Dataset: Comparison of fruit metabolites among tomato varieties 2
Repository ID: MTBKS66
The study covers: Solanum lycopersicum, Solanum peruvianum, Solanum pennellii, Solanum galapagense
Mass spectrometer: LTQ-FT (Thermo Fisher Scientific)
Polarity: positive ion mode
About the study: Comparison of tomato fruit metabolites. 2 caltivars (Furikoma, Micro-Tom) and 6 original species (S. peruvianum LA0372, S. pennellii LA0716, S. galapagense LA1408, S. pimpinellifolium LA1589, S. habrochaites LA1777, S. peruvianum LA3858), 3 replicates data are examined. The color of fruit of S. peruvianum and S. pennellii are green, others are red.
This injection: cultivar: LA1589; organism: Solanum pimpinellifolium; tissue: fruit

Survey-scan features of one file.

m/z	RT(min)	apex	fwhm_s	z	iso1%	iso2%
388.106	15.46	2.6e4	7	-	-	-
252.217	15.46	1.4e4	65	-	-	-
488.182	15.46	1.2e4	7	-	-	-
518.180	15.49	7.2e4	8	-	-	-
402.140	15.49	3.5e4	7	-	-	-
489.166	15.49	2.0e4	8	-	-	-
143.118	15.49	1.4e4	13	-	-	-
810.378	15.49	1.2e4	27	2	94	-
284.207	15.51	4.3e4	8	-	-	-
229.155	15.51	2.9e4	15	-	-	-
256.175	15.51	2.2e4	12	-	-	-
812.419	15.51	7.8e3	10	-	-	-
392.149	15.54	2.9e4	10	-	-	-
612.250	15.57	5.0e4	7	-	-	-
595.213	15.57	3.2e4	7	-	-	-
142.097	15.60	4.0e4	17	-	-	-
1495.785	15.60	1.3e4	29	-	-	-
613.176	15.63	3.8e4	9	-	-	-
451.123	15.63	3.4e4	7	-	-	-
540.937	15.63	5.9e3	19	-	-	-
382.029	15.66	1.3e4	45	-	-	-
1123.680	15.66	8.6e3	32	-	-	-
320.153	15.66	8.0e3	15	-	-	-
380.119	15.68	3.2e4	9	-	-	-
324.207	15.68	1.2e4	38	-	-	-
1119.726	15.68	1.2e4	38	-	-	-
249.206	15.71	3.2e4	67	-	-	-
396.185	15.71	3.2e4	5	-	-	-
163.123	15.71	3.0e4	13	-	-	-
540.612	15.74	3.7e4	88	-	-	-
292.121	15.74	1.8e4	7	-	-	-
143.118	15.74	1.0e4	29	-	-	-
660.171	15.77	1.9e4	7	-	-	-
452.206	15.77	1.9e4	15	-	-	-
285.097	15.77	1.8e4	7	-	-	-
265.155	15.80	8.2e4	5	-	-	-
325.113	15.80	2.8e4	8	-	-	-
326.123	15.80	2.1e4	12	-	-	-
905.245	15.80	1.2e4	15	-	-	-
381.035	15.82	1.7e4	37	-	-	-
609.299	15.82	1.2e4	64	-	-	-
540.604	15.82	9.0e3	32	-	-	-
380.036	15.82	8.9e3	30	-	-	-
499.202	15.85	7.9e4	9	-	-	-
413.141	15.85	6.9e4	7	-	-	-
377.969	15.85	5.2e3	15	-	-	-
847.244	15.91	4.8e4	9	-	-	-
469.354	15.91	2.1e4	79	1	32	-
556.149	15.94	8.8e4	7	-	-	-
373.149	15.94	3.5e4	7	-	-	-
391.284	15.94	9.4e3	21	-	-	-
469.347	15.94	6.9e3	13	-	-	-
193.134	15.97	3.4e4	10	-	-	-
292.158	15.97	3.0e4	7	-	-	-
453.233	15.97	2.0e4	11	-	-	-
904.223	15.97	1.6e4	7	-	-	-
224.186	15.97	1.2e4	59	-	-	-
390.176	15.97	1.2e4	7	-	-	-
325.113	16.00	5.3e4	9	-	-	-
475.166	16.00	4.3e4	7	-	-	-
457.149	16.00	3.3e4	7	-	-	-
609.270	16.03	6.4e4	177	-	-	-
812.419	16.03	8.5e3	28	-	-	-
609.291	16.06	2.9e4	247	-	-	-
235.144	16.06	2.1e4	11	-	-	-
472.145	16.09	4.3e4	9	-	-	-
355.102	16.09	2.4e4	7	-	-	-
171.076	16.09	8.9e3	21	-	-	-
810.950	16.09	6.5e3	16	-	-	-
142.098	16.12	4.4e4	24	-	-	-
575.245	16.12	4.0e4	11	-	-	-
592.281	16.12	3.9e4	9	-	-	-
592.271	16.12	1.0e4	7	-	-	-
195.088	16.15	1.8e4	33	-	-	-
517.155	16.18	6.6e4	9	-	-	-
610.273	16.18	2.5e4	123	-	-	-
1101.659	16.18	8.3e3	18	-	-	-
379.038	16.21	5.1e4	78	-	-	-
804.202	16.21	4.1e4	7	-	-	-
249.206	16.21	2.9e4	27	-	-	-
810.397	16.21	2.9e4	136	2	95	-
309.998	16.21	1.4e4	27	-	-	-
541.281	16.21	1.2e4	33	-	-	-
609.240	16.21	6.0e3	20	-	-	-
343.102	16.24	4.4e4	9	-	-	-
384.129	16.24	3.7e4	7	-	-	-
142.097	16.27	3.9e4	15	-	-	-
294.264	16.27	2.2e4	47	-	-	-
283.092	16.27	2.2e4	7	-	-	-
207.159	16.27	1.2e4	19	-	-	-
206.100	16.32	8.1e4	7	-	-	-
247.126	16.32	5.1e4	5	-	-	-
198.185	16.32	1.3e4	21	-	-	-
1335.139	16.35	5.4e4	8	3	175	-
261.144	16.35	4.8e4	7	-	-	-
810.878	16.35	1.6e4	26	-	-	-
653.254	16.38	7.3e4	7	-	-	-
188.071	16.38	7.2e4	8	-	-	-
453.295	16.38	6.5e4	8	-	-	-
485.158	16.38	4.2e4	7	-	-	-
